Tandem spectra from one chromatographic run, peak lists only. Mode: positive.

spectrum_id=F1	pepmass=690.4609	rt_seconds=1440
m/e | Relative intensity
690.460 | 100
688.469 | 1
687.967 | 1
655.441 | 1
309.280 | 2
305.248 | 1

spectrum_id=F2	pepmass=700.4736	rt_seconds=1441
m/e | Relative intensity
700.473 | 100
698.951 | 8
698.563 | 1
698.487 | 6
698.450 | 7
669.452 | 5
668.948 | 13
668.448 | 18
632.894 | 2
632.393 | 4
624.896 | 1
624.396 | 3
430.915 | 2
362.928 | 5
309.280 | 2
307.264 | 1
294.940 | 1
226.952 | 9
158.964 | 2
90.977 | 7

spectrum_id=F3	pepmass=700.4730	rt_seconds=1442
m/e | Relative intensity
700.472 | 100
698.952 | 6
698.553 | 1
698.486 | 4
698.451 | 6
669.954 | 1
669.451 | 3
668.949 | 7
668.446 | 10
632.898 | 1
632.390 | 2
624.899 | 1
624.392 | 2
430.914 | 2
362.928 | 5
310.283 | 1
309.279 | 2
307.263 | 1
294.939 | 1
226.952 | 8
158.964 | 1
90.977 | 5

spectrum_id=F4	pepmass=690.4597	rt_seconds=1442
m/e | Relative intensity
690.460 | 100
688.469 | 1
687.969 | 2
309.279 | 2
305.247 | 1

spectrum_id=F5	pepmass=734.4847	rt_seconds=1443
m/e | Relative intensity
734.486 | 100
701.975 | 2
701.478 | 6
700.975 | 16
700.473 | 20
699.461 | 1
698.485 | 2
668.948 | 3
668.447 | 4
659.418 | 1
309.281 | 2
307.263 | 3
227.200 | 1
226.952 | 2
120.988 | 1
90.977 | 1

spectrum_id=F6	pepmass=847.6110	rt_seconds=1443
m/e | Relative intensity
847.612 | 100
712.473 | 2
226.952 | 4
90.977 | 2

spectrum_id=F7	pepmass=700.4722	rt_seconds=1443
m/e | Relative intensity
700.474 | 100
698.952 | 6
698.560 | 1
698.487 | 3
698.452 | 7
669.452 | 2
668.948 | 4
668.447 | 7
632.394 | 1
624.397 | 1
430.916 | 2
362.927 | 6
310.283 | 1
309.279 | 2
307.263 | 1
294.938 | 2
226.952 | 9
158.965 | 1
90.977 | 5

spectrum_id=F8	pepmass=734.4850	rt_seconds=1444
m/e | Relative intensity
734.486 | 100
732.495 | 1
731.984 | 1
701.980 | 1
701.476 | 4
700.975 | 10
700.473 | 10
699.466 | 2
668.948 | 2
668.447 | 2
667.411 | 1
659.416 | 1
308.268 | 1
307.264 | 3
227.200 | 2
226.952 | 1
90.977 | 1

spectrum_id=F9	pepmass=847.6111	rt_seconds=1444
m/e | Relative intensity
847.612 | 100
712.474 | 3
226.952 | 2
90.977 | 2

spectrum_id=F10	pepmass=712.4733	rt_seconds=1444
m/e | Relative intensity
712.473 | 100
710.486 | 1
709.982 | 1
678.458 | 1
677.953 | 1
677.451 | 1
309.279 | 2
305.248 | 1

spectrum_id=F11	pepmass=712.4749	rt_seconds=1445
m/e | Relative intensity
712.474 | 100
710.486 | 1
709.983 | 1
677.953 | 1
677.455 | 1
310.284 | 1
309.279 | 3
307.264 | 1
305.249 | 1

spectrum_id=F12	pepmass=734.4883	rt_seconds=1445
m/e | Relative intensity
734.487 | 100
732.002 | 1
701.478 | 1
700.974 | 4
700.475 | 5
699.969 | 2
699.467 | 2
668.947 | 1
668.447 | 2
667.415 | 2
659.414 | 2
309.279 | 2
308.267 | 1
307.263 | 2
227.200 | 1
226.952 | 1

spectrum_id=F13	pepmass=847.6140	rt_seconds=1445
m/e | Relative intensity
847.611 | 100
712.975 | 2
712.473 | 3
507.280 | 1
226.951 | 3

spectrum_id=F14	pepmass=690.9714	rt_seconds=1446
m/e | Relative intensity
690.963 | 100
309.279 | 1

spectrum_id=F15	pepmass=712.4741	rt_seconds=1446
m/e | Relative intensity
712.474 | 100
710.486 | 1
709.981 | 1
310.284 | 1
309.280 | 3
305.249 | 2

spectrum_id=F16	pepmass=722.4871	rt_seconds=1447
m/e | Relative intensity
722.486 | 100
720.964 | 21
720.497 | 7
720.463 | 17
691.967 | 3
691.465 | 8
690.963 | 18
690.461 | 27
654.909 | 3
654.406 | 5
646.909 | 3
646.408 | 5
589.478 | 1
309.280 | 2
226.952 | 1
90.977 | 1

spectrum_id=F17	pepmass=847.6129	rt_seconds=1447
m/e | Relative intensity
847.612 | 100
712.975 | 3
712.471 | 3
226.950 | 2
90.977 | 2

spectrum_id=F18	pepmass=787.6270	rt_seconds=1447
m/e | Relative intensity
787.628 | 100
722.486 | 3
226.953 | 3

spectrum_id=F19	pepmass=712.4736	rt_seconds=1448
m/e | Relative intensity
712.474 | 100
710.484 | 2
709.981 | 2
310.283 | 1
309.280 | 3
306.253 | 1
305.248 | 2

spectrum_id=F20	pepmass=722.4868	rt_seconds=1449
m/e | Relative intensity
722.486 | 100
720.964 | 10
720.498 | 4
720.464 | 9
691.464 | 3
690.960 | 6
690.460 | 8
654.909 | 1
654.406 | 2
646.910 | 1
646.408 | 2
589.478 | 1
325.274 | 1
309.280 | 2
307.262 | 1

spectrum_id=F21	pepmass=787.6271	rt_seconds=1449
m/e | Relative intensity
787.626 | 100
756.501 | 1
722.988 | 1
722.486 | 2
226.953 | 1

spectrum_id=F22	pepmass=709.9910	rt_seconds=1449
m/e | Relative intensity
709.980 | 100
708.466 | 12
707.953 | 9
707.494 | 14
310.284 | 20
309.279 | 70
306.251 | 11
305.248 | 35
90.977 | 9

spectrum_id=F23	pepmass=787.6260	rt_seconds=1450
m/e | Relative intensity
787.626 | 100
757.002 | 2
756.498 | 1
722.985 | 2
722.486 | 2
226.953 | 1

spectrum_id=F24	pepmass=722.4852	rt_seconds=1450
m/e | Relative intensity
722.486 | 100
720.963 | 8
720.461 | 8
691.464 | 2
690.963 | 5
690.460 | 6
654.905 | 1
654.401 | 1
646.409 | 2
589.481 | 1
309.279 | 2
307.264 | 1
226.951 | 1

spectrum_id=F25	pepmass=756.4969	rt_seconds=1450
m/e | Relative intensity
756.500 | 100
754.508 | 3
723.989 | 3
723.489 | 6
722.989 | 13
722.486 | 19
690.961 | 3
690.463 | 3
689.430 | 2
307.265 | 4

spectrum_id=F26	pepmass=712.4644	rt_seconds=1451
m/e | Relative intensity
712.474 | 100
710.484 | 2
709.982 | 2
310.284 | 1
309.279 | 2
305.248 | 1

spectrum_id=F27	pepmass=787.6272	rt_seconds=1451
m/e | Relative intensity
787.627 | 100
757.003 | 2
756.501 | 3
722.991 | 1
722.487 | 1
226.952 | 1

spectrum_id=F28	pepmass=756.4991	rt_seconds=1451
m/e | Relative intensity
756.500 | 100
723.489 | 5
722.987 | 7
722.484 | 10
721.478 | 3
690.460 | 2
307.264 | 3
226.951 | 2

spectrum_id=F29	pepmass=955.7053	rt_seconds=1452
m/e | Relative intensity
955.705 | 100
226.952 | 4

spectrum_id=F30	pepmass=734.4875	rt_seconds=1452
m/e | Relative intensity
734.487 | 100
732.496 | 1
731.995 | 1
700.469 | 1
699.464 | 1
309.279 | 2
305.249 | 2
226.950 | 1
90.977 | 1

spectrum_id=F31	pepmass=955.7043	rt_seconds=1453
m/e | Relative intensity
955.705 | 100
953.663 | 1
226.951 | 2

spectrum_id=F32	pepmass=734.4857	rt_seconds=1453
m/e | Relative intensity
734.487 | 100
732.497 | 1
309.280 | 2
305.247 | 2
226.951 | 1

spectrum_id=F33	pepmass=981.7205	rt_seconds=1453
m/e | Relative intensity
981.720 | 100

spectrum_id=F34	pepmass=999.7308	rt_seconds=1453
m/e | Relative intensity
999.730 | 100
997.694 | 3
771.525 | 1
309.277 | 2
226.951 | 2

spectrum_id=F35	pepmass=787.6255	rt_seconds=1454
m/e | Relative intensity
787.627 | 100
757.000 | 1
756.497 | 2

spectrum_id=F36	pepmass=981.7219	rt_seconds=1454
m/e | Relative intensity
981.721 | 100
979.687 | 2
226.952 | 1

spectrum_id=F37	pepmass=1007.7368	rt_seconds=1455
m/e | Relative intensity
1007.736 | 100
1005.721 | 4
226.951 | 1

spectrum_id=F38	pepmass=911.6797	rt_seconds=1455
m/e | Relative intensity
911.679 | 100

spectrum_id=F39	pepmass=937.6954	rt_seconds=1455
m/e | Relative intensity
937.694 | 100
226.952 | 2

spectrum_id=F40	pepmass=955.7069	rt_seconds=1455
m/e | Relative intensity
955.706 | 100
953.672 | 5
309.278 | 5
307.264 | 3
226.952 | 3

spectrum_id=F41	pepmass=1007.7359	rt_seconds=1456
m/e | Relative intensity
1007.737 | 100
1005.723 | 1
727.495 | 1
725.476 | 1

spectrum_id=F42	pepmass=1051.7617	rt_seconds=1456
m/e | Relative intensity
1051.763 | 100
1049.748 | 1
843.546 | 1
841.529 | 1
772.526 | 1
771.521 | 2
770.511 | 1
769.505 | 1

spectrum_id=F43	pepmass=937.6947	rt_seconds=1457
m/e | Relative intensity
937.695 | 100

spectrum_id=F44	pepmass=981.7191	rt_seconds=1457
m/e | Relative intensity
981.721 | 100
979.685 | 5
90.977 | 2

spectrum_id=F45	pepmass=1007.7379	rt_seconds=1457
m/e | Relative intensity
1007.738 | 100
797.503 | 1
727.497 | 1
725.482 | 1

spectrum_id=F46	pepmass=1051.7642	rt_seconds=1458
m/e | Relative intensity
1051.764 | 100
772.522 | 1
771.522 | 1
770.513 | 1
769.508 | 1

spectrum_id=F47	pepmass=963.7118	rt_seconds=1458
m/e | Relative intensity
963.712 | 100

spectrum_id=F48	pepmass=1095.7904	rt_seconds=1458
m/e | Relative intensity
1095.790 | 100
816.554 | 1
815.548 | 4
813.534 | 3

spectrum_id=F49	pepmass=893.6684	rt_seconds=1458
m/e | Relative intensity
893.669 | 100
891.705 | 6
891.640 | 63
890.699 | 4

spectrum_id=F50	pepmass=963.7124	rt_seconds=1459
m/e | Relative intensity
963.712 | 100

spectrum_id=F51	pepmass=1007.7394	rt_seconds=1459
m/e | Relative intensity
1007.739 | 100
727.494 | 1
725.480 | 1

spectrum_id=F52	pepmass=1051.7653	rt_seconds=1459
m/e | Relative intensity
1051.763 | 100
843.544 | 1
841.529 | 1
772.523 | 1
771.523 | 2
770.513 | 1
769.507 | 1

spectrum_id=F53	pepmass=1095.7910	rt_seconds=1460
m/e | Relative intensity
1095.791 | 100
887.571 | 1
816.552 | 1
815.548 | 4
814.543 | 1
813.536 | 4

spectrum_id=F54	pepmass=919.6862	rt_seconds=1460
m/e | Relative intensity
919.684 | 100
917.660 | 1
226.951 | 1

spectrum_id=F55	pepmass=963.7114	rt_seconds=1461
m/e | Relative intensity
963.711 | 100

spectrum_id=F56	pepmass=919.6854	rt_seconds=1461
m/e | Relative intensity
919.686 | 100
917.661 | 1

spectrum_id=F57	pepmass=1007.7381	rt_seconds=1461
m/e | Relative intensity
1007.737 | 100
797.499 | 1
727.498 | 1
725.481 | 1

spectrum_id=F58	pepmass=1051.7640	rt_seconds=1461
m/e | Relative intensity
1051.764 | 100
841.532 | 1
772.524 | 1
771.522 | 2
770.506 | 1
769.506 | 2

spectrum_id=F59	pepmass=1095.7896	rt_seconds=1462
m/e | Relative intensity
1095.791 | 100
887.571 | 1
816.554 | 1
815.549 | 4
814.536 | 2
813.534 | 3

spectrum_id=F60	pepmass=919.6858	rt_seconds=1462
m/e | Relative intensity
919.685 | 100

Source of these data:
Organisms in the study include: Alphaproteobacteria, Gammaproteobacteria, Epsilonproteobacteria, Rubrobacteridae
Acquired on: maXis
Material: bacterial cells
Extract: acetone extract of biomass
Method: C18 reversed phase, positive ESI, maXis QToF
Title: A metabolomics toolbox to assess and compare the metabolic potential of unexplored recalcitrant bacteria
